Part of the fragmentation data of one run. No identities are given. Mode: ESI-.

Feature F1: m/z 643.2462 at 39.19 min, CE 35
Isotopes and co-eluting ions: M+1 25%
224.8657:25 243.1940:24 301.1552:25 305.1688:40 306.0151:14 335.1377:16 348.8202:14 467.3248:57 477.2411:19 481.4655:17 510.0222:19 511.7270:14 527.2830:13 554.9749:13 556.7366:18 557.4294:25 576.8802:38 579.2971:23 583.1177:17 597.3007:15 599.3676:23 625.4772:100

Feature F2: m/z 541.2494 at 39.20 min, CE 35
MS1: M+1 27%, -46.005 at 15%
198.9194:7 233.8658:7 259.1577:8 271.0494:14 340.2974:18 361.3126:9 365.2950:100 379.4691:26 405.4098:28 407.4472:15 419.4818:8 421.5023:16 433.4645:14 437.4252:7 439.4285:9 459.3909:10 461.5545:10 479.4614:17 481.1498:27 499.3901:17 521.5186:15 523.3984:42

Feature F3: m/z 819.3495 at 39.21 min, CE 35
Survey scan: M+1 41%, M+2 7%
389.1168:12 431.3243:11 496.9143:11 497.6057:15 511.3516:16 551.4572:13 642.1032:44 643.3949:100 655.2855:25 656.4112:19 669.1873:13 685.5865:25 698.0354:22 723.2785:17 731.5284:36 733.3797:57 739.3272:15 775.3149:94 783.7675:19 786.8568:21 799.0493:30 801.4218:96

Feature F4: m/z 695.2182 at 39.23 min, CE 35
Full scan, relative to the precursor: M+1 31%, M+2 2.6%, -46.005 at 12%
261.3053:2 263.0563:3 279.1174:4 291.2105:2 294.1900:4 297.2733:6 307.1522:2 309.1298:35 312.1899:9 324.1560:28 327.1251:88 337.2801:4 339.2202:100 357.2099:6 442.2833:2 485.1672:4 486.2499:8 487.3231:3 650.3713:2 651.1812:6 663.4920:2 677.3674:3

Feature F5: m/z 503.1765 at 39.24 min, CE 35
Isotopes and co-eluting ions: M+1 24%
157.1178:3 174.9973:13 179.0966:3 193.0330:21 195.1818:4 299.1807:29 323.0944:3 327.2081:18 337.1978:82 355.1128:100 357.2271:5 385.3804:4 397.3110:4 399.2231:9 417.2031:9 443.1505:22 456.4880:14 457.3139:32 459.0929:19 467.0882:5 484.1920:13 485.2328:58

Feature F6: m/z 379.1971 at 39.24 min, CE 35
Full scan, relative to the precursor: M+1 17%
158.9291:1 181.1057:1 199.1558:7 217.1938:100 241.2197:5 289.0123:3 319.2472:12 333.2515:18 335.2627:9 337.2335:1 343.3101:6 361.2930:85 362.3446:2

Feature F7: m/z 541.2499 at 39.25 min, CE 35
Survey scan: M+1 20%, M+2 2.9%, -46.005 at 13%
221.0389:6 277.0292:8 333.2574:7 358.8696:5 361.1994:37 365.2244:40 375.1871:6 381.0516:6 405.2889:12 406.3114:9 419.3766:11 421.3736:17 433.2420:12 447.2274:7 454.2441:10 455.3333:10 459.1205:9 481.4215:11 495.4825:18 521.4205:100 522.8733:18 523.4860:14

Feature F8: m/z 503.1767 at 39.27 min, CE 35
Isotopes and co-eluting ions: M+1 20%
156.9921:6 160.9739:4 174.9725:4 193.0619:17 195.0457:7 299.1844:13 327.3060:14 337.1531:44 355.1563:100 383.2944:2 399.2026:13 417.3020:5 443.3225:17 456.3741:5 457.2804:29 459.3123:24 460.2646:2 465.2899:3 466.1479:2 467.3196:6 484.2191:3 485.3311:55

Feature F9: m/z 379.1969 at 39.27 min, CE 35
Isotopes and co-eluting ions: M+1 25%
127.0568:2 171.0560:1 181.1163:2 199.2257:9 217.1058:100 233.2155:1 240.9563:3 257.1761:2 259.2772:5 289.1183:4 319.1987:14 333.2695:24 335.3027:11 343.3054:2 360.7835:7 361.3897:68

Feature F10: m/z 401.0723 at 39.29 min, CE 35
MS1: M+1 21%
139.1543:1 153.0301:17 161.0875:4 173.9664:2 200.9761:2 222.9830:2 241.0577:100 269.1363:10 296.8928:4 310.1596:3 315.1821:3 321.1894:10 332.2598:3 353.1310:3 355.2505:2 357.1160:17 358.2812:2 381.2553:3 383.1876:9

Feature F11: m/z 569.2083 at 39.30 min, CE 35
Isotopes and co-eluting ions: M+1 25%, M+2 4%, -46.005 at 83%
319.1625:4 329.2687:3 365.1317:15 392.4062:4 393.3306:38 407.0924:8 407.7318:3 425.1537:6 434.3451:3 435.2521:4 469.3930:3 479.2956:4 481.3691:3 483.2560:12 502.4122:3 509.4001:94 523.4007:14 524.4518:7 525.3093:73 527.3298:49 533.4100:5 551.3582:100

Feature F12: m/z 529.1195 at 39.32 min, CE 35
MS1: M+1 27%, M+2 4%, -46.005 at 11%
186.8901:4 225.1356:5 253.1131:4 260.8367:5 277.2490:9 299.0825:5 309.0897:5 337.0950:14 350.2838:7 365.2108:5 367.4440:8 400.1729:13 413.3802:4 443.2189:10 453.4370:4 455.4006:10 468.2001:16 483.0947:5 485.3008:100 487.2001:6 499.2092:6 511.3538:20

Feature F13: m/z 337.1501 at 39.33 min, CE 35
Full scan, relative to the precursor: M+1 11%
99.1198:2 100.9717:42 112.9801:97 115.0805:3 118.9726:100 125.0891:7 130.9208:26 143.0505:61 148.8686:12 160.8606:27 173.0286:33 175.0779:35 178.9962:45 193.0227:7 249.1812:3 255.1348:5 271.1530:3 276.2979:10 277.1826:10 291.3640:5 293.0934:10 295.1465:9

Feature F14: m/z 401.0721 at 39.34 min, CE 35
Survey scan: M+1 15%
130.1045:2 134.8607:5 148.9109:1 151.1806:4 153.0923:12 196.2232:2 212.9392:2 219.1138:3 241.0057:100 269.1446:19 293.3059:1 297.0360:2 309.1642:5 321.3448:13 341.2535:1 355.1319:1 356.2212:6 357.0006:3 369.0168:1 373.0289:2 382.1042:1 392.3588:3

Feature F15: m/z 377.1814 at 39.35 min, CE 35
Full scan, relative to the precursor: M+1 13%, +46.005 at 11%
118.9359:2 137.8980:4 160.9053:5 194.1452:2 215.1658:5 223.2643:2 233.1015:1 235.0358:2 258.9401:1 289.3274:2 299.0605:2 307.0499:2 315.2295:6 317.2746:11 331.3037:100 333.2208:10 334.1898:2 335.3075:3 341.3515:10 345.0938:2 347.4171:2 359.1787:59

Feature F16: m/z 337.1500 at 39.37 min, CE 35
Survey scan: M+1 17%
100.9092:37 112.9442:100 118.9431:71 124.9104:5 130.9404:26 143.0055:46 148.9861:12 157.0558:7 160.9720:27 172.9218:20 175.1193:25 179.0020:24 193.0427:10 232.8302:2 254.9492:2 274.3142:5 276.2092:5 277.3000:3 291.3391:2 293.1507:4 317.1415:2 319.1481:3

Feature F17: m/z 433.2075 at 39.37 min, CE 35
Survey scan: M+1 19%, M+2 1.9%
154.9475:2 158.0628:2 183.8092:5 235.0945:6 251.0740:8 253.0980:4 254.2065:4 308.3263:2 347.0610:12 355.1118:5 357.1917:5 374.3866:8 387.2214:66 388.2865:100 388.9157:2 390.2325:9 391.3444:2 399.3218:4 404.6997:3 415.1556:13 416.1361:7 417.0966:5

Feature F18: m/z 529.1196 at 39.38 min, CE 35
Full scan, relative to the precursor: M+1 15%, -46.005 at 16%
157.9877:6 181.0833:12 216.8387:17 327.1259:12 336.9774:11 365.6754:14 366.3245:17 367.1183:5 412.4856:11 413.3310:6 423.1116:20 425.3673:4 443.4617:14 468.3778:11 469.3621:6 483.4145:10 485.2974:100 493.2983:16 496.3575:6 509.7891:10 510.6961:19 511.3320:21

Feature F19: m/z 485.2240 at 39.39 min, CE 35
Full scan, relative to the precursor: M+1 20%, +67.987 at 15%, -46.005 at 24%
275.3156:1 295.1212:1 303.2322:1 313.2659:1 321.3896:2 333.3647:1 439.3619:100 441.3705:6 449.1373:2 466.7127:3 467.4569:2

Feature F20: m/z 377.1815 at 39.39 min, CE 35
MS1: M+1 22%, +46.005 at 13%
124.9420:2 134.9847:3 138.0560:2 159.0257:3 161.1781:4 215.1882:14 243.0383:2 253.1185:5 257.1760:5 273.2202:4 289.1949:5 290.3435:3 307.1143:3 311.3562:3 313.1587:2 315.1860:4 317.2235:6 330.0762:4 331.2520:100 333.2258:34 341.4204:6 359.1999:84

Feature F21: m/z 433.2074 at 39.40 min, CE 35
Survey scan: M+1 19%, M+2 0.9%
235.1729:1 387.2148:100 388.2033:11 390.0768:1 415.3174:5 416.3409:3

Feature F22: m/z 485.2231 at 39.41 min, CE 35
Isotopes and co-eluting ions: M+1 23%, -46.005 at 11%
241.2439:1 417.2754:1 439.2555:100 441.3045:5 454.3615:1 467.2263:2

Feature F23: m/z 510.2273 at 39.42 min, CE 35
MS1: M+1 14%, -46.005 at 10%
156.9930:3 174.9409:8 197.2099:1 233.0817:1 306.1702:2 333.2528:19 334.2682:5 347.3906:2 373.3093:1 391.3403:2 403.0577:4 429.4085:2 447.4378:2 449.2363:12 450.3185:8 461.0054:1 463.2700:43 464.3570:100 466.0657:3 473.3565:2 491.3057:21 492.3909:10

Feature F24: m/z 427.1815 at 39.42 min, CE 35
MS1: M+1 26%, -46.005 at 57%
161.1665:31 162.1528:16 202.9459:4 218.9890:13 223.1136:10 247.2905:44 249.0591:17 251.2810:7 253.2947:3 259.2443:10 265.2069:16 289.0930:5 293.2709:9 294.0696:5 331.3949:5 338.9568:17 365.4341:6 381.3764:17 382.9732:100 396.8775:13

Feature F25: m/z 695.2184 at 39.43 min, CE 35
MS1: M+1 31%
269.1868:2 278.1571:2 279.1244:5 280.0429:1 281.1970:1 283.1972:1 293.1289:2 294.2367:5 297.2340:4 309.2135:33 310.1651:10 312.2264:5 313.2195:3 324.1061:27 325.2390:8 327.2021:93 328.1923:20 337.1906:4 339.1451:100 340.1418:31 357.2234:4 651.2609:1

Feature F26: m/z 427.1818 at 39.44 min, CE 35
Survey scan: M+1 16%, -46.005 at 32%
123.8697:3 203.0369:4 218.9832:1 226.7817:2 247.0368:6 287.0571:2 338.8611:2 347.2499:2 363.1665:1 364.9237:3 367.8278:2 380.7230:2 381.3306:100 383.0185:7 394.3837:2 396.9884:2 409.1459:5

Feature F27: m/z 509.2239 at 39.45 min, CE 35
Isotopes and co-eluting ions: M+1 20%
157.0568:1 160.8701:1 174.9683:5 315.2460:2 316.0657:1 333.2812:11 334.1630:2 391.1860:1 392.3918:2 403.1422:5 423.1369:2 449.4222:11 450.2272:4 463.3593:28 464.2927:100 466.2857:2 473.3321:4 474.3533:2 480.5671:1 491.2776:20 492.3715:6

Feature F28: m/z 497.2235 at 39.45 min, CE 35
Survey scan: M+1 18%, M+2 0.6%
157.0045:3 161.0365:5 174.9715:9 255.2245:3 272.1458:3 306.0730:59 307.2025:53 321.3809:6 322.3020:19 323.2851:4 355.2368:5 392.3170:3 418.3993:4 438.2825:17 439.2562:7 453.2981:100 457.3246:6 461.2349:10 462.4141:3 463.2965:30 480.3474:22 481.3672:9

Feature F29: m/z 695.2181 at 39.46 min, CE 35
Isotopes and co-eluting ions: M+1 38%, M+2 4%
269.2608:2 279.2013:3 281.1801:2 282.1508:2 294.2462:4 297.2319:7 298.2544:3 307.2287:3 309.2067:36 310.1652:9 312.2169:5 313.1373:4 324.1818:25 325.2383:8 327.1547:91 328.2423:25 337.1754:5 339.1469:100 340.2026:27 357.1474:3 358.1950:2 677.3547:3

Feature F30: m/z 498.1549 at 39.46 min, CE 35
143.1273:2 157.0133:3 158.9291:2 161.0480:3 174.8851:5 254.1907:4 272.2265:5 288.1591:3 306.1704:100 321.2485:13 322.3939:2 391.4784:3 417.4665:4 435.1092:1 437.3377:16 438.2919:3 451.4356:2 452.4724:4 453.3123:1 461.4497:4 479.2806:17 480.2486:4

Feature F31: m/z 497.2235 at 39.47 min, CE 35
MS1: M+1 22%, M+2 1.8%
156.9732:2 161.0771:3 174.9278:5 254.2589:2 272.0831:2 306.1204:36 307.1418:26 321.1249:4 322.2937:15 323.1852:2 380.4355:3 392.2692:2 418.1990:4 437.8431:5 438.4687:8 439.3745:2 453.2782:100 457.2835:2 462.3766:2 463.3591:20 480.3249:17 481.3371:6

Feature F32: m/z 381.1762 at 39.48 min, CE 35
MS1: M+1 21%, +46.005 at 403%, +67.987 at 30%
143.0638:1 158.9805:1 161.0613:10 176.9456:84 233.0793:3 249.0735:100 293.1756:2 363.2870:2

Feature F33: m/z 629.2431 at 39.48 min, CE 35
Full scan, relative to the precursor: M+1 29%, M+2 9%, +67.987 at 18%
193.0518:6 273.3282:53 291.3492:100 301.2068:7 306.0551:11 335.3205:6 337.1353:26 431.1926:14 439.2919:15 443.2253:75 452.1990:6 457.2216:52 483.4239:8 484.3791:19 485.3943:7 496.5220:12 497.4959:28 555.1928:15 566.5291:7 584.2330:8 610.9872:50 611.6648:14

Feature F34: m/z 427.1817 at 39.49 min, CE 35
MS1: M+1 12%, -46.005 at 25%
184.9688:33 187.2008:9 208.1230:20 265.1392:18 266.1225:100 278.1519:14 313.3837:7 330.0276:39 342.1246:17 366.2846:36 382.1928:100 383.8792:16 408.2491:73

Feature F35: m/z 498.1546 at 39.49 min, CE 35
156.9723:3 160.8573:2 175.0253:10 177.0023:1 254.1570:4 272.2126:4 288.0887:3 306.0979:100 321.2869:19 322.2157:4 335.1572:3 379.1606:3 417.3732:7 435.4047:2 437.2981:15 438.3642:3 451.3578:7 452.1829:3 461.3140:4 462.2922:2 479.2101:18 480.2890:5

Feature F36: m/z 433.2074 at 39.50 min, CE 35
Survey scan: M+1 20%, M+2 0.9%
387.2266:100

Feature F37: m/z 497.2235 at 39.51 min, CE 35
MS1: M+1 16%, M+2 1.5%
145.1254:5 156.8513:7 159.0106:6 160.9139:14 164.9375:4 175.0338:33 200.9812:5 293.1576:5 321.1392:62 361.2367:4 365.3849:5 367.0380:5 378.9913:19 417.4716:27 419.3092:5 435.3362:16 437.1971:66 449.1448:4 451.3695:70 461.3825:29 478.3068:5 479.3572:100

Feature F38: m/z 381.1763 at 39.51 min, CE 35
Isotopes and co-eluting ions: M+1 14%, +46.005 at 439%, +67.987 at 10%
125.0167:1 160.9694:8 176.9713:43 233.0640:3 249.1065:100 278.8680:1 292.9600:1 363.3288:2

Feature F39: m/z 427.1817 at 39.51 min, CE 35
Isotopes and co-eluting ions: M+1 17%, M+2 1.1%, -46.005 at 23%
128.8309:6 247.2635:6 271.2493:8 273.2986:5 300.0200:5 302.0617:4 308.8954:3 315.2922:5 326.1306:19 366.0166:9 367.2265:2 381.1931:100 382.2458:39 384.3762:4 399.8862:11 409.1822:9 410.2039:5 411.4308:14

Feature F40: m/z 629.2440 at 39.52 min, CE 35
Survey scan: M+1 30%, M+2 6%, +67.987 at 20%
192.9779:14 235.1260:9 273.1674:69 277.1500:6 291.1901:100 306.0385:7 337.1138:37 431.1861:6 443.2558:80 457.1964:25 483.3455:15 484.3355:29 485.2983:14 496.3426:7 497.3102:14 526.3466:10 555.3328:12 566.3651:6 583.1562:9 585.3696:13 610.4988:8 611.3129:40

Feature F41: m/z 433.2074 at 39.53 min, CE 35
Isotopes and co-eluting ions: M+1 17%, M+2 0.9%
386.2198:3 387.2270:100

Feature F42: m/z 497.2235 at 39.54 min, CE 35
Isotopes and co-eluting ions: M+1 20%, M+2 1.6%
156.9517:13 159.1165:9 161.0259:14 173.1113:5 175.0162:12 219.1739:3 271.3170:3 321.2193:53 334.0005:3 335.3506:13 361.0568:7 379.1671:15 380.1920:5 417.0696:5 435.2939:6 437.3434:54 451.2616:55 452.1092:3 453.2090:3 461.2891:31 465.1575:5 479.2610:100

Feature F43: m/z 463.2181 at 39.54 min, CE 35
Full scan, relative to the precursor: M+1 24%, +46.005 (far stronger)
142.9885:7 148.9809:12 161.0378:44 177.0405:2 178.8686:5 190.8054:4 193.0715:3 223.8914:2 233.0903:16 234.1585:3 264.9347:2 293.1641:14 307.1535:3 312.2321:3 331.3040:100 369.0383:3 376.3580:2 383.4017:3 403.3344:5 417.1201:7 419.0406:11 445.3156:6

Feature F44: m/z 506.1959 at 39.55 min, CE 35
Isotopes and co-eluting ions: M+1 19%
156.8040:4 175.0391:5 192.8819:4 235.1025:7 300.0589:4 324.9545:4 329.2355:7 343.3575:4 373.2625:8 387.1598:4 390.4418:4 401.2148:5 419.3095:4 445.3098:28 446.4120:7 459.3860:33 460.3020:100 462.4046:10 469.2908:5 470.4701:4 487.3179:56 488.1600:25

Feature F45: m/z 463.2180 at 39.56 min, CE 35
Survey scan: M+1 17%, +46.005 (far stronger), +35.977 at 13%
142.9943:7 159.0247:3 160.1003:3 161.0335:55 178.9664:8 191.0672:4 233.0604:7 251.0192:4 253.2058:2 275.1945:2 285.9188:3 293.1639:6 303.1536:2 329.3628:2 331.2144:100 367.2789:2 403.2066:5 415.3857:4 417.2402:10 419.3955:3 444.3140:3 445.3265:9

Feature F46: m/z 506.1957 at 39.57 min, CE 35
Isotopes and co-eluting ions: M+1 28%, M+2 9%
157.0990:4 161.1054:5 175.0502:6 193.0326:6 205.2365:5 235.1159:8 236.1258:5 310.2394:5 329.1078:6 390.2638:4 402.4934:6 419.1115:6 445.2475:8 446.1903:18 448.2463:5 459.2126:26 460.2189:100 462.2518:10 469.4058:6 470.1944:8 487.2306:46 488.3352:40

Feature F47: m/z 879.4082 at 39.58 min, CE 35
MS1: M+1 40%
417.2691:21 498.2510:14 503.2131:16 505.3110:23 507.5558:44 511.1776:14 537.1724:16 552.4330:17 588.2492:30 661.3325:18 662.4127:17 702.5922:48 703.2636:26 793.4074:18 795.8442:12 800.0391:13 817.2207:29 831.1577:20 835.4072:100 860.0253:41 861.2003:32 862.2308:36

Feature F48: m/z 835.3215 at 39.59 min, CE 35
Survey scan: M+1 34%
402.1955:25 431.3804:50 455.4216:35 497.1815:39 538.3756:27 541.6092:28 571.2360:49 659.5130:34 673.2991:30 729.6575:23 744.6553:25 747.4551:100 748.9511:85 749.7637:49 760.6354:26 773.3930:29 789.6219:49 790.5315:31 791.3989:43 792.0404:51 798.5125:32 816.7371:84

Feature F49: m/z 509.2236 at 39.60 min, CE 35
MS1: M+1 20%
462.4297:5 463.2828:100

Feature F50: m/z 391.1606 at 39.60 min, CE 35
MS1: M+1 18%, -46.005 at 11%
331.3115:1 333.3116:4 345.2050:100 361.2388:2 373.2065:2

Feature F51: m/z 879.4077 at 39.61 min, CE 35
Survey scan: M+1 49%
327.1909:24 416.8346:13 477.2653:15 495.2584:9 506.0573:10 507.2570:27 552.8659:18 609.2614:13 615.3190:14 666.8144:9 699.2308:32 702.1467:26 746.6180:10 753.9993:11 775.4981:12 792.9008:10 793.6249:30 817.1960:45 823.2363:9 835.4907:100 859.4768:10 860.7108:39

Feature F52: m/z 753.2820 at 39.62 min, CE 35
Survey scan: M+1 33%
289.2847:5 327.2601:11 353.3628:6 415.3324:9 505.0687:7 531.2627:15 562.8729:6 573.3281:11 577.3447:21 591.3622:7 623.2963:8 635.1771:5 636.8028:10 650.5878:8 667.0596:18 693.5441:16 707.4783:9 709.2901:47 717.5620:15 734.3213:27 735.3260:100 736.3378:11

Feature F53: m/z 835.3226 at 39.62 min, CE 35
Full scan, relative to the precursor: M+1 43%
370.8929:62 373.2469:25 449.3102:40 653.1702:51 657.2910:56 658.3935:52 687.4792:66 704.8387:25 713.1667:79 726.9669:28 747.1094:68 748.1663:30 760.5934:33 770.2292:23 773.3268:36 775.1210:36 789.1555:32 790.0374:47 790.8214:43 816.9113:100 817.7872:26 820.0941:47

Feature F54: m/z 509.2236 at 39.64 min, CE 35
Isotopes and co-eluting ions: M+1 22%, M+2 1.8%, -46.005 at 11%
463.2335:100

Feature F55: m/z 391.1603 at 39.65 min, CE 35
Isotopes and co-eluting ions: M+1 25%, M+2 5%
333.2531:1 345.1821:100 347.2187:1 373.3180:2

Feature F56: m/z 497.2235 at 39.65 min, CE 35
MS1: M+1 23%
157.0646:7 161.0984:6 174.9730:11 254.1839:8 272.0175:11 288.0500:9 306.1974:100 321.2400:27 322.2803:5 335.2211:10 379.2637:5 391.2885:3 417.3338:7 418.4236:3 435.2096:3 437.2878:28 438.3753:8 451.4455:4 461.3022:9 462.3332:4 479.3604:33 480.3997:7

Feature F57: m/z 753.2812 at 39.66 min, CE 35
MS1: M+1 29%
327.0641:45 371.0286:23 465.0728:21 561.7902:18 563.3388:35 577.4358:19 608.4800:33 613.5826:41 615.0100:18 619.6725:31 628.3353:27 632.3714:25 651.3535:19 663.3250:25 675.4754:20 690.5176:26 691.4713:33 693.4120:22 708.4366:53 709.4732:60 717.7604:43 735.4660:100

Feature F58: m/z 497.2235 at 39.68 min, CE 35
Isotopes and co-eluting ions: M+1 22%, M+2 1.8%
157.0004:4 160.9543:6 174.9911:10 179.0782:2 253.9902:8 272.1870:11 288.2017:13 306.1202:100 321.3367:26 322.2934:4 335.1944:8 379.3324:2 417.3667:7 418.4610:2 435.2505:2 437.1992:17 438.2734:4 451.2953:2 461.3188:8 462.2914:3 479.3210:26 480.2936:6

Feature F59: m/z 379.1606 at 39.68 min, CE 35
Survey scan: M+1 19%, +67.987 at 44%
137.0343:1 155.0547:7 171.1533:3 197.0728:1 199.1153:8 201.1783:2 213.1397:9 217.1097:100 223.2289:2 231.1402:2 241.1454:3 259.1750:19 271.2260:2 319.2131:2 335.1837:2 361.2175:11

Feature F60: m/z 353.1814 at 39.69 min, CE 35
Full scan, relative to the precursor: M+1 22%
153.1928:10 191.0752:27 193.0071:17 205.0388:5 209.0401:17 221.1668:100 233.1229:8 245.2329:4 265.0388:4 265.8604:4 289.2004:13 290.2003:5 291.1718:7 292.0777:5 307.1212:8 308.2865:13 309.2407:23 324.3493:8 325.2003:8 333.3988:4 335.3115:20 338.2112:7

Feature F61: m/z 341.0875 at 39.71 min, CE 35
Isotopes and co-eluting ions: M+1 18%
136.9295:100 160.9644:1 179.1322:4 297.1651:1

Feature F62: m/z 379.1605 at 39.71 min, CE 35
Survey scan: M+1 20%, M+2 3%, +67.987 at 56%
155.1478:6 171.1623:2 199.0554:10 201.1053:2 213.2202:7 217.0965:100 223.0662:2 231.0926:2 241.1479:3 259.1437:19 271.2106:1 335.2911:2 361.2335:11

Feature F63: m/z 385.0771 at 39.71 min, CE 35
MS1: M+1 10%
136.9408:4 161.1567:7 163.0666:8 171.0723:5 181.1745:47 185.0277:5 205.1724:7 247.1377:12 250.2332:15 252.1911:6 265.1317:56 295.1230:87 297.1428:9 307.1042:8 317.3907:6 321.0030:5 323.3652:4 325.1248:70 339.1689:100 341.0330:41 343.1615:20 367.1962:16

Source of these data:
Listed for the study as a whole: Petroselinum crispum, blank sample
Acquired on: LTQ-FT (Thermo Fisher Scientific)
Sample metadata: organism: Petroselinum crispum; tissue: shoot; treatment: cultivation shelf grown; cultivar: Paramount
Dataset: LC-MS analysis of parsley
